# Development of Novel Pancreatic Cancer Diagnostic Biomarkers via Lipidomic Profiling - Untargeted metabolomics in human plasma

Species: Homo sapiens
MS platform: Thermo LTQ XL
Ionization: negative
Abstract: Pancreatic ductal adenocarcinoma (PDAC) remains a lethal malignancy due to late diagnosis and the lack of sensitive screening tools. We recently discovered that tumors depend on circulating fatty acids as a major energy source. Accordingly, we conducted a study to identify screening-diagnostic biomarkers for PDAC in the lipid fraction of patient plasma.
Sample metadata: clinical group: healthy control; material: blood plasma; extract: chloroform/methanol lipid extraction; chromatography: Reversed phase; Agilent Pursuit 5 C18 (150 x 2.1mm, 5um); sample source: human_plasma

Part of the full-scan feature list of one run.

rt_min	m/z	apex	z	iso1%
0.16	91.0	3.0e5	-	-
0.29	157.0	4.8e4	-	-
0.29	306.9	4.8e4	-	-
0.40	91.0	1.0e6	-	-
0.67	97.0	5.3e4	-	-
0.85	91.0	2.5e5	-	-
1.02	173.1	5.0e4	-	-
1.06	97.0	5.5e4	-	-
1.11	156.9	1.4e5	-	-
1.12	160.8	8.2e5	-	-
1.12	162.8	7.7e5	-	-
1.12	197.8	5.0e5	-	-
1.12	164.9	2.6e5	-	-
1.12	154.9	2.2e5	-	-
1.15	152.9	1.3e6	-	-
1.15	150.9	1.3e6	-	-
1.15	268.8	9.9e5	-	-
1.15	210.8	7.4e5	-	-
1.15	208.8	6.6e5	-	-
1.15	270.8	6.3e5	-	-
1.15	154.9	4.3e5	-	-
1.15	212.8	3.7e5	-	-
1.16	94.9	1.6e6	-	-
1.16	92.9	1.4e6	-	-
1.16	266.8	6.0e5	-	-
1.17	215.0	4.6e6	1	6
1.17	217.0	1.4e6	-	-
1.18	220.9	3.0e5	-	-
1.22	278.8	2.5e5	-	-
1.23	218.9	3.2e5	-	-
1.24	209.1	4.7e5	-	-
1.28	103.0	1.7e6	-	-
1.28	105.0	6.2e5	-	-
1.28	230.9	2.4e5	-	-
1.29	179.1	1.8e6	-	-
1.29	225.1	1.5e6	-	-
1.29	170.9	4.4e5	-	-
1.29	228.9	3.9e5	-	-
1.30	129.0	2.9e5	-	-
1.30	199.0	2.4e5	-	-
1.34	113.0	2.4e6	-	-
1.34	181.0	4.7e5	-	-
1.34	238.9	4.5e5	-	-
1.34	249.0	3.6e5	-	-
1.34	157.0	2.7e5	-	-
1.37	89.0	3.3e5	-	-
1.38	269.0	3.4e5	-	-
1.38	420.2	2.0e5	-	-
1.39	147.0	2.5e5	-	-
1.43	91.0	1.1e6	-	-
1.43	167.0	5.5e5	-	-
1.43	150.9	5.3e5	-	-
1.43	152.9	5.0e5	-	-
1.43	210.8	2.9e5	-	-
1.43	270.8	2.1e5	-	-
1.43	266.8	1.7e5	-	-
1.48	367.2	9.4e5	-	-
1.49	129.1	6.2e5	-	-
1.54	160.8	1.6e6	-	-
1.54	162.8	1.5e6	-	-
1.54	197.8	8.1e5	-	-
1.54	195.8	6.6e5	-	-
1.54	164.8	5.2e5	-	-
1.54	199.8	4.0e5	-	-
1.91	420.2	4.1e6	1	25
1.91	410.2	3.4e6	1	23
1.91	412.2	1.1e6	1	20
1.91	374.2	4.7e5	-	-
1.95	239.1	4.0e5	-	-
2.07	271.8	1.6e5	-	-
2.08	344.0	2.5e5	-	-
2.08	269.8	1.5e5	-	-
2.23	293.2	8.1e5	1	18
2.23	329.2	2.5e5	-	-
2.24	191.1	3.6e5	-	-
2.31	154.9	9.0e4	-	-
2.33	255.8	2.3e5	-	-
2.33	257.8	2.0e5	-	-
2.33	219.8	1.8e5	-	-
2.33	221.8	1.3e5	-	-
2.45	91.0	5.4e5	-	-
2.45	105.0	2.0e5	-	-
2.45	129.1	9.2e4	-	-
2.61	141.0	7.1e4	-	-
2.62	91.0	5.2e5	-	-
2.62	267.1	2.6e5	-	-
2.62	213.0	1.8e5	-	-
2.62	164.9	1.6e5	-	-
2.62	160.9	8.4e4	-	-
2.62	228.9	7.8e4	-	-
2.62	154.9	5.8e4	-	-
2.63	213.1	5.0e4	-	-
2.69	169.0	1.0e5	-	-
2.83	265.1	1.8e5	-	-
2.86	91.0	3.4e5	-	-
2.86	175.0	2.5e5	-	-
2.86	170.9	1.8e5	-	-
2.86	238.9	1.4e5	-	-
2.86	242.9	9.7e4	-	-
2.86	159.0	7.5e4	-	-
